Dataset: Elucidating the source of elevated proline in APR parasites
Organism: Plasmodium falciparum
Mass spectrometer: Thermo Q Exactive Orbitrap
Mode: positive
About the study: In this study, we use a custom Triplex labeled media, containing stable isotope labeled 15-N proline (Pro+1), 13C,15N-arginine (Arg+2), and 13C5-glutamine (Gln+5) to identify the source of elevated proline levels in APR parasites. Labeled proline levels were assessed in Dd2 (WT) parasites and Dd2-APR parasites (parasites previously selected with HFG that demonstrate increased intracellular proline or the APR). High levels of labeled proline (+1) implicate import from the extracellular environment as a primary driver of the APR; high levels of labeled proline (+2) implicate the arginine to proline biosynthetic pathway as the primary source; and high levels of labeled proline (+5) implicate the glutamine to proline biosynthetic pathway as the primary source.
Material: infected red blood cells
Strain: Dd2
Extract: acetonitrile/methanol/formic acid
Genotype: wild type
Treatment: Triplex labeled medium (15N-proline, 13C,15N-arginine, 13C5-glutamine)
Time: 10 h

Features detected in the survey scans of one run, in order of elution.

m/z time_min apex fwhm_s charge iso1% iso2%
670.123 2.69 2.0e5 2 - - -
462.351 2.71 3.0e5 2 - - -
673.184 2.71 8.6e5 21 - - -
72.460 2.71 5.8e5 3 - - -
686.143 2.71 5.4e5 13 1 45 -
657.133 2.71 2.6e5 13 1 31 -
617.223 2.71 2.1e5 6 - - -
665.171 2.71 1.4e6 12 - - -
616.018 2.71 5.6e5 5 - - -
612.254 2.71 4.9e5 16 - - -
648.167 2.72 8.4e5 16 - - -
685.147 2.72 7.2e5 14 - - -
681.165 2.72 3.3e5 12 - - -
77.038 2.72 2.5e5 3 - - -
141.984 2.72 8.9e5 1 - - -
702.137 2.72 5.6e5 14 - - -
174.957 2.72 4.0e5 2 - - -
620.167 2.72 3.9e5 10 - - -
494.813 2.72 3.8e5 3 - - -
110.020 2.73 7.9e5 4 - - -
415.212 2.73 3.2e5 1 - - -
656.132 2.73 6.4e5 15 - - -
108.518 2.73 6.2e5 1 - - -
99.512 2.73 5.8e5 1 - - -
120.026 2.73 4.3e5 1 - - -
90.507 2.73 3.7e5 2 - - -
646.150 2.73 3.3e5 13 - - -
647.159 2.73 2.9e5 15 - - -
121.023 2.73 2.1e5 1 - - -
131.534 2.73 2.0e5 2 - - -
649.174 2.74 6.5e5 14 - - -
635.160 2.74 3.7e5 14 - - -
70.240 2.74 2.3e5 3 - - -
701.143 2.75 8.8e5 15 - - -
655.134 2.75 4.2e5 12 - - -
77.038 2.76 2.6e5 1 - - -
462.351 2.76 2.7e5 1 - - -
611.251 2.77 1.2e6 17 - - -
734.144 2.77 2.5e5 8 - - -
677.169 2.77 4.3e5 19 - - -
654.131 2.77 7.8e5 12 - - -
77.038 2.77 2.3e5 4 - - -
636.166 2.78 2.9e5 15 - - -
669.153 2.78 1.4e6 13 - - -
74.352 2.78 1.1e6 3 - - -
72.460 2.78 4.9e5 2 - - -
716.134 2.78 4.4e5 13 1 62 -
678.175 2.78 3.7e5 22 1 36 -
627.247 2.78 3.6e5 17 - - -
728.135 2.79 3.0e5 14 - - -
462.351 2.80 3.6e5 2 - - -
664.162 2.81 3.4e5 13 - - -
110.020 2.82 8.7e5 2 - - -
144.982 2.82 6.6e5 20 - - -
74.351 2.82 2.9e5 1 - - -
131.930 2.83 1.5e6 5 1 4 31
141.959 2.83 1.3e6 5 - - -
203.931 2.83 8.9e5 4 - - -
213.983 2.83 8.0e5 5 - - -
154.991 2.83 7.8e5 5 - - -
462.350 2.83 7.6e5 2 1 26 23
141.984 2.83 6.8e5 6 - - -
112.018 2.83 6.7e5 5 - - -
138.996 2.83 6.3e5 1 - - -
205.928 2.83 6.2e5 3 - - -
149.941 2.83 5.4e5 4 - - -
89.507 2.83 5.2e5 1 - - -
244.958 2.83 4.1e5 3 - - -
221.942 2.83 3.1e5 3 - - -
144.938 2.83 3.0e5 3 - - -
205.018 2.83 2.9e5 4 - - -
170.961 2.83 2.9e5 5 - - -
246.955 2.83 2.7e5 4 - - -
190.967 2.83 2.4e5 4 - - -
162.904 2.83 2.3e5 3 - - -
223.939 2.83 2.1e5 4 - - -
159.970 2.83 6.0e5 5 - - -
99.512 2.83 3.0e5 5 - - -
215.980 2.83 2.5e5 4 - - -
113.964 2.84 6.5e5 5 - - -
706.076 2.84 3.6e5 6 - - -
415.212 2.84 2.8e5 1 - - -
74.125 2.84 2.0e5 1 - - -
77.038 2.84 2.3e5 2 - - -
643.242 2.84 2.1e5 17 - - -
583.257 2.85 3.8e5 14 - - -
688.177 2.85 2.8e5 11 - - -
186.981 2.85 6.3e5 11 - - -
143.959 2.86 3.7e5 5 - - -
109.023 2.86 2.3e5 5 - - -
670.146 2.86 1.3e6 30 1 33 -
686.116 2.86 1.1e6 11 1 40 64
74.352 2.86 9.7e5 3 - - -
687.173 2.86 6.6e5 12 - - -
140.996 2.86 4.8e5 6 - - -
70.240 2.86 3.3e5 12 - - -
89.507 2.86 3.2e5 3 - - -
120.026 2.86 2.7e5 5 - - -
704.108 2.86 4.2e5 10 - - -
682.128 2.86 4.0e5 16 - - -
